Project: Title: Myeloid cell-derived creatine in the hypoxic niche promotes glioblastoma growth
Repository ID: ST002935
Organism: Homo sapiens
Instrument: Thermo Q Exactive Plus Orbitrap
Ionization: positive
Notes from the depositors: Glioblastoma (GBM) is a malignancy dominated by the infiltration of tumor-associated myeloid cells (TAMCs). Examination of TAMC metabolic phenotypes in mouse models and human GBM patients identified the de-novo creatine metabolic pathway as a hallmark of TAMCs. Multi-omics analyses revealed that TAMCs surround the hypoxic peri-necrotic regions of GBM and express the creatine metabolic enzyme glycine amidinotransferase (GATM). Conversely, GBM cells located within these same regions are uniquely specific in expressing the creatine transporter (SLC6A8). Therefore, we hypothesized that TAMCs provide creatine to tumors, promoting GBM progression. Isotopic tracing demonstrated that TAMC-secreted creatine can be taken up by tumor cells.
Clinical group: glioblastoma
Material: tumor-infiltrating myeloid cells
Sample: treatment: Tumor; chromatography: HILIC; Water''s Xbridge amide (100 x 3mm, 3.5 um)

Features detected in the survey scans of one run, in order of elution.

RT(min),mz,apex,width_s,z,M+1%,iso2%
4.67,196.007,1.5e4,14,-,-,-
4.67,150.077,1.2e4,14,-,-,-
4.70,234.917,1.1e5,149,-,-,-
4.70,131.162,2.9e4,38,-,-,-
4.70,102.034,2.8e4,44,-,-,-
4.70,188.825,2.6e4,89,-,-,-
4.70,186.149,1.6e4,37,-,-,-
4.70,160.097,1.6e4,27,-,-,-
4.70,127.123,1.6e4,52,-,-,-
4.70,142.123,1.4e4,33,-,-,-
4.70,78.956,1.2e4,29,-,-,-
4.74,83.058,8.7e4,14,-,-,-
4.74,346.331,7.4e4,68,-,-,-
4.74,572.807,2.9e4,21,-,-,-
4.74,540.330,2.7e4,10,-,-,-
4.74,671.324,2.6e4,25,-,-,-
4.74,628.883,2.5e4,60,-,-,-
4.74,106.052,2.4e4,21,-,-,-
4.74,783.570,2.1e4,17,-,-,-
4.74,181.097,1.8e4,62,-,-,-
4.74,284.170,1.8e4,50,-,-,-
4.74,146.117,1.8e4,44,-,-,-
4.74,223.009,1.5e4,15,-,-,-
4.74,138.055,1.5e4,48,-,-,-
4.74,229.141,1.5e4,18,-,-,-
4.74,152.082,1.5e4,21,-,-,-
4.76,81.042,4.8e4,42,-,-,-
4.76,100.039,4.3e4,102,-,-,-
4.76,182.092,1.6e4,27,-,-,-
4.76,200.008,1.5e4,23,-,-,-
4.80,81.988,3.3e5,16,-,-,-
4.80,182.190,4.4e4,54,-,-,-
4.80,562.343,3.4e4,25,-,-,-
4.80,228.268,3.0e4,13,-,-,-
4.80,86.024,2.8e4,94,-,-,-
4.80,627.297,2.5e4,27,-,-,-
4.80,721.505,2.4e4,46,-,-,-
4.80,496.304,1.9e4,10,-,-,-
4.80,244.191,1.8e4,75,-,-,-
4.80,243.288,1.7e4,21,-,-,-
4.83,130.159,2.1e5,54,-,-,-
4.83,649.310,3.3e4,21,-,-,-
4.83,95.056,2.8e4,60,-,-,-
4.83,184.181,2.8e4,69,-,-,-
4.83,760.582,2.6e4,33,-,-,-
4.83,177.088,2.5e4,34,-,-,-
4.83,249.135,2.2e4,60,-,-,-
4.83,86.071,2.0e4,48,-,-,-
4.83,126.091,1.8e4,12,-,-,-
4.83,152.022,1.7e4,44,-,-,-
4.83,680.478,1.6e4,34,-,-,-
4.83,248.781,1.6e4,29,-,-,-
4.83,136.065,1.4e4,10,-,-,-
4.83,457.304,1.2e4,29,-,-,-
4.83,258.279,1.0e4,10,-,-,-
4.86,583.272,2.4e4,30,-,-,-
4.86,200.164,2.3e4,48,-,-,-
4.86,83.087,2.1e4,54,-,-,-
4.86,97.040,1.9e4,31,-,-,-
4.86,488.358,1.6e4,36,-,-,-
4.90,81.047,5.0e4,27,-,-,-
4.90,79.992,3.0e4,10,-,-,-
4.90,617.334,2.9e4,12,-,-,-
4.90,584.355,2.7e4,29,2,80,-
4.90,716.934,2.0e4,14,-,-,-
4.90,562.845,1.9e4,14,-,-,-
4.90,448.350,1.3e4,21,-,-,-
4.93,108.068,3.7e5,158,-,-,-
4.93,67.042,3.3e5,129,-,-,-
4.93,112.896,3.0e5,58,-,-,-
4.93,120.056,1.5e5,189,-,-,-
4.93,265.204,2.7e4,21,-,-,-
4.93,106.051,2.4e4,44,-,-,-
4.93,179.064,1.8e4,77,-,-,-
4.93,219.947,1.5e4,23,-,-,-
4.96,79.029,4.3e5,14,1,7,-
4.96,82.042,5.2e4,152,-,-,-
4.96,99.055,4.9e4,120,-,-,-
4.96,638.845,3.2e4,16,-,-,-
4.96,69.045,2.4e4,17,-,-,-
4.96,518.317,2.2e4,27,-,-,-
4.96,758.566,2.2e4,34,-,-,-
4.96,318.300,1.7e4,34,-,-,-
4.96,231.063,1.2e4,15,-,-,-
4.99,104.107,1.6e5,40,-,-,-
4.99,186.828,2.6e4,58,-,-,-
4.99,131.090,1.9e4,21,-,-,-
4.99,400.305,1.6e4,21,-,-,-
4.99,213.934,1.5e4,21,-,-,-
5.02,84.057,1.3e5,117,-,-,-
5.02,268.998,3.3e4,40,-,-,-
5.02,68.045,2.6e4,75,-,-,-
5.02,102.066,1.7e4,63,-,-,-
5.02,186.112,1.4e4,19,-,-,-
5.02,262.758,1.3e4,17,-,-,-
5.06,447.347,3.6e4,104,-,-,-
5.06,115.050,1.9e4,42,-,-,-
5.06,433.241,1.6e4,36,-,-,-
5.06,480.362,1.0e4,15,-,-,-
5.09,529.400,2.2e5,27,1,36,9
5.09,444.332,3.1e4,38,-,-,-
5.09,470.296,2.8e4,17,-,-,-
5.09,543.075,2.7e4,41,-,-,-
5.09,639.347,2.1e4,26,-,-,-
5.09,421.235,1.8e4,11,-,-,-
5.09,550.628,1.3e4,27,-,-,-
5.09,61.048,1.3e4,23,-,-,-
5.09,134.106,1.1e4,13,-,-,-
5.12,284.972,6.0e4,103,-,-,-
5.12,535.251,4.1e4,25,-,-,-
5.12,623.302,2.6e4,17,-,-,-
5.12,514.322,2.6e4,17,-,-,-
5.12,107.060,2.2e4,38,-,-,-
5.12,83.081,2.1e4,67,-,-,-
5.12,124.076,2.0e4,37,-,-,-
5.12,287.252,1.9e4,67,-,-,-
5.12,286.310,1.9e4,25,-,-,-
5.12,475.251,1.8e4,15,-,-,-
5.12,447.198,1.6e4,9,-,-,-
5.12,480.345,1.6e4,9,-,-,-
5.12,115.095,1.4e4,27,-,-,-
5.12,502.374,1.0e4,15,-,-,-
5.15,558.348,3.8e4,17,-,-,-
5.15,230.248,3.4e4,33,-,-,-
5.15,134.081,2.4e4,52,-,-,-
5.15,159.157,1.9e4,54,-,-,-
5.15,229.141,1.5e4,15,-,-,-
5.15,112.076,1.4e4,19,-,-,-
5.15,81.049,1.3e4,23,-,-,-
5.18,156.845,5.3e4,17,-,-,-
5.18,466.329,5.1e4,11,-,-,-
5.18,81.043,4.5e4,15,-,-,-
5.18,258.279,2.7e4,29,-,-,-
5.18,154.093,2.3e4,31,-,-,-
5.18,667.329,2.0e4,13,-,-,-
5.18,228.813,1.9e4,9,-,-,-
5.18,694.922,1.6e4,21,-,-,-
5.18,97.040,1.4e4,31,-,-,-
5.21,197.040,8.6e4,21,-,-,-
5.21,142.869,3.2e4,19,-,-,-
5.21,570.355,2.9e4,10,-,-,-
5.21,602.374,2.8e4,23,-,-,-
5.21,672.909,2.3e4,46,-,-,-
5.24,228.196,9.3e4,127,-,-,-
5.24,464.313,5.2e4,12,-,-,-
5.24,282.191,3.8e4,27,-,-,-
5.24,204.967,2.3e4,73,-,-,-
5.24,266.152,2.1e4,56,-,-,-
5.24,711.354,1.3e4,19,-,-,-
5.28,524.371,3.0e5,12,1,35,-
5.28,546.356,9.5e4,12,1,30,-
5.28,158.843,5.5e4,21,-,-,-
5.28,174.112,3.2e4,31,-,-,-
5.28,140.871,2.9e4,21,-,-,-
5.28,649.812,1.8e4,12,-,-,-
5.28,223.999,1.6e4,21,-,-,-
5.28,238.983,1.6e4,14,-,-,-
5.28,73.076,1.6e4,31,-,-,-
5.28,230.175,1.4e4,13,-,-,-
5.31,544.340,1.2e5,10,1,30,-
5.31,81.042,4.6e4,43,-,-,-
5.31,407.050,2.6e4,39,-,-,-
5.31,274.238,2.4e4,22,-,-,-
5.31,126.066,2.4e4,23,-,-,-
5.31,83.040,2.3e4,71,-,-,-
5.31,509.287,2.1e4,73,-,-,-
5.31,118.076,1.3e4,16,-,-,-
5.34,522.356,2.8e5,10,1,31,-
5.34,438.298,6.7e4,12,1,22,-
5.34,405.053,4.7e4,44,-,-,-
5.34,303.120,4.0e4,25,-,-,-
5.34,439.039,3.8e4,41,-,-,-
5.34,82.945,3.5e4,33,-,-,-
5.34,89.071,2.8e4,42,-,-,-
5.34,510.355,2.7e4,10,-,-,-
5.34,79.987,2.5e4,77,-,-,-
5.34,208.162,2.3e4,65,-,-,-
5.34,128.082,2.2e4,106,-,-,-
5.34,226.048,2.2e4,37,-,-,-
5.34,465.261,2.2e4,46,-,-,-
5.34,182.092,1.8e4,23,-,-,-
5.34,153.066,1.7e4,52,-,-,-
5.34,208.081,1.4e4,18,-,-,-
5.34,385.342,1.3e4,14,-,-,-
5.37,437.043,9.4e4,31,-,-,-
5.37,403.082,5.2e4,43,-,-,-
5.37,558.295,2.6e4,16,-,-,-
5.37,156.102,2.5e4,21,-,-,-
5.37,174.128,2.0e4,50,-,-,-
5.37,87.055,1.6e4,14,-,-,-
5.40,520.340,4.5e5,12,1,28,-
5.40,534.296,4.3e4,8,-,-,-
5.40,518.320,3.8e4,18,-,-,-
5.40,542.322,2.3e4,10,-,-,-
5.40,136.076,2.2e4,100,-,-,-
5.40,134.071,2.2e4,17,-,-,-
5.40,421.048,2.2e4,21,-,-,-
5.40,161.092,2.2e4,17,-,-,-
5.40,671.324,2.1e4,14,-,-,-
5.40,136.065,1.9e4,18,-,-,-
